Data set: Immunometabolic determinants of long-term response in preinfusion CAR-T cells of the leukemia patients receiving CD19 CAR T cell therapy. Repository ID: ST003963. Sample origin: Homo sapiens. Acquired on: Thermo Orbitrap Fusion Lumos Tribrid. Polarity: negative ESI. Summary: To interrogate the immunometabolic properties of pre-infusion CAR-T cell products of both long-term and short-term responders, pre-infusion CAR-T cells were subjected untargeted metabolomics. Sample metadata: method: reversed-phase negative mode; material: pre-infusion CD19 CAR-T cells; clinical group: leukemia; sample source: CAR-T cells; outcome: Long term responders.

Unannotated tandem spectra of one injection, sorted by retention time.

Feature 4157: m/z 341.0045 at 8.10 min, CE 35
strong (>30%): 204.9887 216.9886 236.9953 252.9886 254.9855 272.9950 280.9834 281.0023 300.9897 320.9773 320.9964 341.0027
medium (5-30%): 92.9954 233.0026 240.9896 257.0010 260.9957 301.0089

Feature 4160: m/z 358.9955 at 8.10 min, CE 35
strong (>30%): 254.9856 278.9865 290.9856 318.9807 338.9869 358.9934
medium (5-30%): 92.9953 202.9921 204.9887 232.9836 250.9933 252.9894 274.9917 279.0045 298.9932 299.0114 319.0000 339.0063

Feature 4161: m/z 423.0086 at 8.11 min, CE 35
strong (>30%): 278.9855 298.9922 342.9808
medium (5-30%): 228.9888 256.9840 266.9861 274.9932 294.9996 296.9966 302.9877 314.9864 318.9990 322.9939 343.0007 362.9875 382.9933 402.9998 423.0070

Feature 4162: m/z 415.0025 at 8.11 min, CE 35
strong (>30%): 202.9924 222.9982 240.9889 250.9931 268.9835 270.9990 288.9896 290.9855 291.0053 306.9805 311.0121 314.9867 334.9750 334.9940 354.9810 374.9872 394.9936 414.9999

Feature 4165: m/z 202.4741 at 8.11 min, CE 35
strong (>30%): 116.9280 116.9952 154.9920 182.9869
medium (5-30%): 99.9253 117.9282 132.9908

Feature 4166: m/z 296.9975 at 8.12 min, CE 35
strong (>30%): 183.0117 228.9889 248.9951 256.9838 276.9897 296.9962
medium (5-30%): 68.9955 112.9852 140.9953 168.9897 178.9917 180.9894 184.0194 188.9962 190.9925 216.9907 236.9966 277.0087

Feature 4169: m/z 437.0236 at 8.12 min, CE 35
strong (>30%): 252.9890 272.9949 293.0012 313.0078
medium (5-30%): 240.9887 266.9858 288.9891 290.9857 308.9958 316.9843 328.9836 333.0145 336.9906 356.9769 356.9972 376.9838 377.0034 397.0091

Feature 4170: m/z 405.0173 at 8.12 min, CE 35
strong (>30%): 240.9887 260.9947 278.9854 281.0009 301.0075 324.9904 344.9966
medium (5-30%): 256.9834 276.9890 296.9952 304.9841 316.9827 344.9768 364.9831 365.0030 384.9891 385.0096 405.0151

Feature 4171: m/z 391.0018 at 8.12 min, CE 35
strong (>30%): 266.9852 286.9915
medium (5-30%): 216.9885 242.9869 244.9836 254.9862 262.9928 264.9890 290.9871 302.9857 304.9823 306.9983 310.9937 330.9805 331.0005 350.9868 370.9932 390.9994

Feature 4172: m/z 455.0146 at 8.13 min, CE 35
strong (>30%): 290.9856 310.9924
medium (5-30%): 240.9891 260.9957 268.9838 278.9864 286.9933 288.9899 306.9809 326.9864 328.9834 330.9985 334.9945 354.9812 355.0012 374.9874 394.9939 455.0137

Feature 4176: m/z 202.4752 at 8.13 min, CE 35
strong (>30%): 116.9281 116.9954 154.9922 182.9871
medium (5-30%): 58.0108 62.0119 92.9954 99.9254 108.0802 108.9907 117.9284 119.0105 128.9785

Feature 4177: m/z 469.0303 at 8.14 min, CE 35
strong (>30%): 264.9884 284.9948 305.0011 325.0074
medium (5-30%): 112.9852 252.9891 278.9852 300.9901 302.9858 320.9954 328.9837 340.9833 345.0141 348.9905 368.9764 368.9968 388.9818 389.0031

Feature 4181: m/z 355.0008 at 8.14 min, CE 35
strong (>30%): 228.9888 266.9856 274.9932 294.9804 314.9868
medium (5-30%): 204.9887 210.9984 216.9886 231.0045 244.9837 246.9984 248.9953 270.9803 286.9919 294.9995 315.0063 334.9934 354.9999

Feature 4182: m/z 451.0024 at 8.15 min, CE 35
strong (>30%): 240.9893 246.9985 266.9865 267.0045 278.9855 287.0107 302.9866 306.9807 307.0172 326.9869 327.0232 330.9809 342.9807 350.9871 370.9935 451.0025
medium (5-30%): 346.9931 351.0070

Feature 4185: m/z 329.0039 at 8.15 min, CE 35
strong (>30%): 102.9331 146.9229 240.9887 268.9833 288.9894 308.9960 329.0023
medium (5-30%): 92.9955 130.9395 202.9920 221.0019 242.9857 248.9971 260.9802 260.9956 289.0085 308.9778 309.0167

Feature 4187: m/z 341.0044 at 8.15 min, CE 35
strong (>30%): 204.9886 216.9885 236.9950 252.9886 254.9854 280.9833 300.9897 320.9771 320.9962 341.0027
medium (5-30%): 92.9953 214.9917 233.0022 240.9900 260.9962 272.9948 281.0020 301.0088

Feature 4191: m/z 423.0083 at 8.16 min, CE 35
strong (>30%): 278.9855 298.9921 318.9986 342.9807 362.9872
medium (5-30%): 228.9887 248.9954 256.9841 266.9857 274.9929 276.9896 314.9868 322.9941 343.0004 363.0075 382.9932 402.9991 423.0065

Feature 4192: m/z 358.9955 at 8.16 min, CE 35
strong (>30%): 254.9857 278.9863 290.9856 318.9806 338.9867 358.9933
medium (5-30%): 92.9954 202.9925 204.9887 232.9838 242.9861 250.9930 258.9986 274.9919 279.0046 298.9933 318.9999 339.0067

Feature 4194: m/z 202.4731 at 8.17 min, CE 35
strong (>30%): 116.9281 116.9954 182.9870
medium (5-30%): 53.9617 66.9987 71.9785 99.9254 117.9283 120.0798 135.0046 141.1305 142.9812 154.9921 156.1468 157.1508

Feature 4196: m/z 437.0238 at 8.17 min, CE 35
strong (>30%): 252.9890 272.9950 290.9861 293.0016 313.0081
medium (5-30%): 266.9860 268.9839 288.9894 308.9962 316.9843 328.9834 333.0150 336.9908 356.9775 356.9973 376.9832 377.0039 437.0224

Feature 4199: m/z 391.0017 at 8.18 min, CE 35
strong (>30%): 266.9855 286.9917 330.9809
medium (5-30%): 216.9887 244.9839 254.9863 262.9928 264.9896 282.9989 290.9877 302.9860 304.9834 306.9990 310.9938 331.0009 350.9871 370.9938 391.0004

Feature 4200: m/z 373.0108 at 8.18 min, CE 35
strong (>30%): 216.9885 228.9886 248.9949 264.9886 266.9852 269.0010 292.9836 304.9825 312.9899 332.9771 332.9965 352.9829 353.0029 373.0091
medium (5-30%): 284.9947 286.9914 289.0070 293.0031

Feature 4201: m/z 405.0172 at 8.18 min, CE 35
strong (>30%): 240.9889 260.9949 278.9852 281.0011 324.9904
medium (5-30%): 228.9889 254.9857 276.9889 296.9954 301.0074 304.9840 316.9832 344.9770 344.9966 364.9835 365.0030 385.0086 405.0165

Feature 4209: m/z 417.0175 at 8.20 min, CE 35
strong (>30%): 240.9889 252.9888 266.9854 268.9833 272.9948 288.9890 290.9853 293.0011 308.9955 313.0077 316.9841 328.9826 336.9904 356.9770 356.9969 376.9829 377.0034 396.9889

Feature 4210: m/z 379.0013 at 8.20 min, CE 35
strong (>30%): 290.9852 298.9934 311.1679 318.9804 338.9866 358.9930 378.9989
medium (5-30%): 240.9886 250.9926 252.9888 268.9831 270.9986 272.9949 278.9874 279.0050 310.9923 318.9999 339.0064

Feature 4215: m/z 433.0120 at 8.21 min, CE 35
strong (>30%): 240.9890 256.9839 264.9889 268.9835 269.0198 276.9893 288.9897 306.9806 308.9962 312.9902 324.9901 328.9823 329.0025 332.9963 352.9838 372.9909 412.9834 433.0097

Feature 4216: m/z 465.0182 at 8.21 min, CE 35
strong (>30%): 78.9587 196.0374 252.9887 272.9947 280.9832 281.0199 290.9851 300.9897 318.9803 320.9961 324.9899 336.9898 338.9861 341.0021
medium (5-30%): 261.0134 344.9963 356.9766 424.9840

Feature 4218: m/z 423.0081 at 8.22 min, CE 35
strong (>30%): 278.9852 298.9918 318.9983
medium (5-30%): 228.9890 248.9952 256.9836 266.9861 274.9928 276.9891 302.9870 314.9855 322.9940 334.9925 342.9804 362.9871 382.9930 402.9989 423.0058

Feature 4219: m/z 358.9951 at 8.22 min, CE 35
strong (>30%): 254.9857 278.9865 290.9855 298.9935 318.9807 338.9870 358.9934
medium (5-30%): 92.9954 202.9923 204.9888 250.9929 252.9889 258.9987 270.9988 274.9921 279.0045 319.0002 339.0067

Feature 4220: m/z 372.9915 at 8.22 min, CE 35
strong (>30%): 228.9888 248.9951 266.9855 312.9904 332.9774
medium (5-30%): 216.9886 254.9857 264.9890 269.0012 282.9802 284.9953 286.9919 292.9839 304.9827 332.9969 352.9830 353.0031 372.9900

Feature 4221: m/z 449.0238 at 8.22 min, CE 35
strong (>30%): 252.9892 264.9888 282.9987 284.9948 300.9895 302.9857 305.0011 320.9957 325.0076 328.9845 340.9825 345.0149 348.9902 368.9764 368.9973 388.9832 389.0035 408.9892

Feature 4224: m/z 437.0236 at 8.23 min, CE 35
strong (>30%): 252.9888 272.9949 290.9856 293.0013 313.0079 336.9904 356.9769 356.9971 376.9832
medium (5-30%): 240.9892 268.9837 288.9890 308.9958 316.9843 328.9831 333.0140 377.0038 396.9892

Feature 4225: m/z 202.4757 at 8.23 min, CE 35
strong (>30%): 116.9282 116.9954 182.9871
medium (5-30%): 59.0136 99.9257 117.9284 154.9922 163.8073 183.0065

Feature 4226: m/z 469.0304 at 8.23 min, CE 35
strong (>30%): 264.9887 284.9949 305.0013 325.0079 368.9766
medium (5-30%): 112.9851 278.9854 300.9893 302.9857 320.9960 328.9843 340.9827 345.0145 348.9904 368.9973 388.9832 389.0039 408.9900

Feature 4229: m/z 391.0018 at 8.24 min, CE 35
strong (>30%): 266.9855 286.9917 330.9807 350.9868
medium (5-30%): 216.9885 244.9837 262.9928 264.9893 290.9867 291.0047 302.9857 306.9982 310.9939 322.9925 331.0006 351.0068 370.9935 390.9998

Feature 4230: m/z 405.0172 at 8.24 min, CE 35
strong (>30%): 240.9889 260.9950 278.9857 281.0011 301.0075 324.9906 344.9770 344.9968
medium (5-30%): 228.9891 276.9889 296.9954 304.9842 316.9827 364.9832 365.0030 384.9893 385.0099 405.0162

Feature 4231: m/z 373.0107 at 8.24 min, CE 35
strong (>30%): 216.9888 228.9890 248.9953 264.9890 266.9857 269.0014 292.9839 312.9904 332.9778 332.9970 353.0034 373.0098
medium (5-30%): 192.9890 282.9807 284.9954 286.9920 304.9835 352.9832

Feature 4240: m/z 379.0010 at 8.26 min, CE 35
strong (>30%): 290.9855 298.9937 311.1681 318.9804 338.9867 358.9930 378.9992
medium (5-30%): 183.0117 240.9890 250.9931 252.9889 268.9836 270.9987 272.9948 278.9875 310.9931 318.9998 339.0064

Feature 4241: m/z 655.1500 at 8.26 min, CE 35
strong (>30%): 447.1333 655.1472
medium (5-30%): 78.9586 149.0004 258.9770 627.1520
weak (<5%): 83.8942 112.9852 116.9282 363.0045 447.0971 447.1696

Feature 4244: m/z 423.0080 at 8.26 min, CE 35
strong (>30%): 278.9854 298.9921 318.9985 362.9867
medium (5-30%): 228.9894 248.9953 266.9861 274.9932 302.9870 314.9859 316.9830 322.9939 334.9926 342.9807 343.0008 382.9933 402.9996 423.0059

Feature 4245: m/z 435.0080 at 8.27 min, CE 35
strong (>30%): 268.9838 288.9897 290.9856 306.9806 310.9923 314.9866 326.9863 328.9827 330.9984 334.9752 334.9939 354.9806 374.9867 394.9934 414.9999 435.0048
medium (5-30%): 240.9890 278.9857

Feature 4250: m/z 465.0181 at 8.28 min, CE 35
strong (>30%): 78.9588 252.9887 261.0138 272.9950 280.9833 281.0198 290.9852 300.9897 318.9806 320.9959 338.9865 341.0027 344.9965 356.9769 361.0086 364.9836 404.9769 424.9844

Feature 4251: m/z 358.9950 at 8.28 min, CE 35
strong (>30%): 254.9858 278.9866 290.9857 298.9937 318.9808 338.9870 358.9936
medium (5-30%): 92.9953 202.9922 250.9932 252.9893 258.9988 274.9923 279.0045 292.9828 299.0116 319.0001 339.0066

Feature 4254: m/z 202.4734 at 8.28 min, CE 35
strong (>30%): 116.9281 116.9953 182.9871
medium (5-30%): 59.0133 95.0944 99.9254 117.9285 134.9183 154.9924 159.1207

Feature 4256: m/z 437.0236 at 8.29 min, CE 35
strong (>30%): 252.9889 272.9949 290.9855 293.0014 313.0078 336.9907 356.9771 376.9832
medium (5-30%): 240.9892 266.9859 288.9892 308.9956 316.9841 328.9831 356.9968 377.0034 396.9899 437.0227

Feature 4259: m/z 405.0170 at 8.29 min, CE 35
strong (>30%): 240.9888 260.9948 278.9853 281.0011 301.0076 316.9826 324.9900 344.9769 344.9969 364.9827
medium (5-30%): 254.9856 276.9886 296.9951 304.9840 365.0026 384.9894 385.0098 405.0160

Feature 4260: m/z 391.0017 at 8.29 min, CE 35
strong (>30%): 266.9854 286.9918 330.9807 350.9866 390.9996
medium (5-30%): 216.9886 262.9930 264.9891 282.9798 290.9869 302.9857 304.9830 306.9985 310.9939 322.9924 331.0001 351.0067 370.9932

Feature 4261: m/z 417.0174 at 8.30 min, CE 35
strong (>30%): 240.9888 252.9888 268.9832 272.9946 288.9888 290.9855 293.0014 308.9953 316.9841 328.9825 336.9903 356.9771 356.9970 376.9833 396.9892
medium (5-30%): 266.9858 306.9800 377.0033

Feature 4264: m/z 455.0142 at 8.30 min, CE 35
strong (>30%): 290.9856 310.9923 330.9987 354.9809 374.9869
medium (5-30%): 240.9894 268.9837 288.9893 306.9806 306.9996 326.9863 328.9834 334.9944 351.0049 394.9935 415.0009 435.0064 455.0129

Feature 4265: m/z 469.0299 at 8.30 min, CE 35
strong (>30%): 264.9886 284.9949 302.9862 305.0014 325.0077 345.0142 348.9902 368.9768 388.9835
medium (5-30%): 112.9852 272.9954 278.9858 300.9897 320.9956 340.9824 368.9970 408.9896 469.0270

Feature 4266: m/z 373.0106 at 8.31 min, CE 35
strong (>30%): 228.9889 248.9952 264.9889 266.9856 269.0012 292.9839 312.9902 332.9774 332.9969 352.9834 373.0095
medium (5-30%): 216.9886 272.9969 282.9799 284.9951 286.9920 304.9830 353.0031

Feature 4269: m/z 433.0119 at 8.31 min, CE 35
strong (>30%): 240.9887 256.9833 264.9888 268.9833 278.9851 288.9894 306.9803 308.9958 312.9898 324.9898 328.9819 329.0023 332.9958 352.9831 353.0028 372.9905 392.9768 412.9836

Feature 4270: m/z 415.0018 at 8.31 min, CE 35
strong (>30%): 240.9888 250.9930 268.9833 270.9991 278.9849 290.9852 291.0052 306.9803 310.9911 314.9863 326.9861 334.9745 334.9935 354.9805 355.0002 374.9864 394.9935 414.9997

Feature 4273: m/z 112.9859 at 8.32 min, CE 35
strong (>30%): 68.9954
weak (<5%): 112.9851

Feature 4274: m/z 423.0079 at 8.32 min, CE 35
strong (>30%): 278.9854 298.9919 342.9806
medium (5-30%): 228.9890 248.9949 266.9857 274.9930 276.9893 302.9873 314.9861 316.9828 318.9984 322.9938 343.0002 362.9869 382.9933 402.9995 423.0059

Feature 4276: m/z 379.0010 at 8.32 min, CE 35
strong (>30%): 290.9857 311.1684 318.9808 338.9871 358.9932 378.9995
medium (5-30%): 240.9889 250.9929 252.9891 268.9837 270.9985 272.9949 278.9868 298.9940 310.9931 319.0002 339.0066 359.0135

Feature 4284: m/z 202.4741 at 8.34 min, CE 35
strong (>30%): 116.9280 116.9953 182.9868
medium (5-30%): 58.0201 99.9254 114.9485 117.9282 123.9660 132.0890 132.9905 154.9921 163.0006 163.9089 164.2106

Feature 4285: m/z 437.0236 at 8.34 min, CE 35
strong (>30%): 252.9889 272.9950 290.9857 293.0014 313.0076 336.9903 356.9773 356.9969 376.9827 396.9891
medium (5-30%): 266.9857 288.9892 308.9959 316.9842 328.9831 377.0035 391.2849 437.0210

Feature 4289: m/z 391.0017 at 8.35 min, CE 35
strong (>30%): 266.9854 286.9916 330.9806 350.9864
medium (5-30%): 216.9886 254.9860 264.9889 282.9986 290.9869 302.9860 304.9823 306.9982 310.9939 322.9923 331.0003 351.0070 370.9929 390.9994

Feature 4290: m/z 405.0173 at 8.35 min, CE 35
strong (>30%): 240.9887 260.9947 278.9852 281.0007 304.9836 324.9898 344.9767 344.9965 364.9824
medium (5-30%): 254.9858 276.9886 296.9950 301.0073 316.9821 365.0027 384.9890 385.0096 405.0161
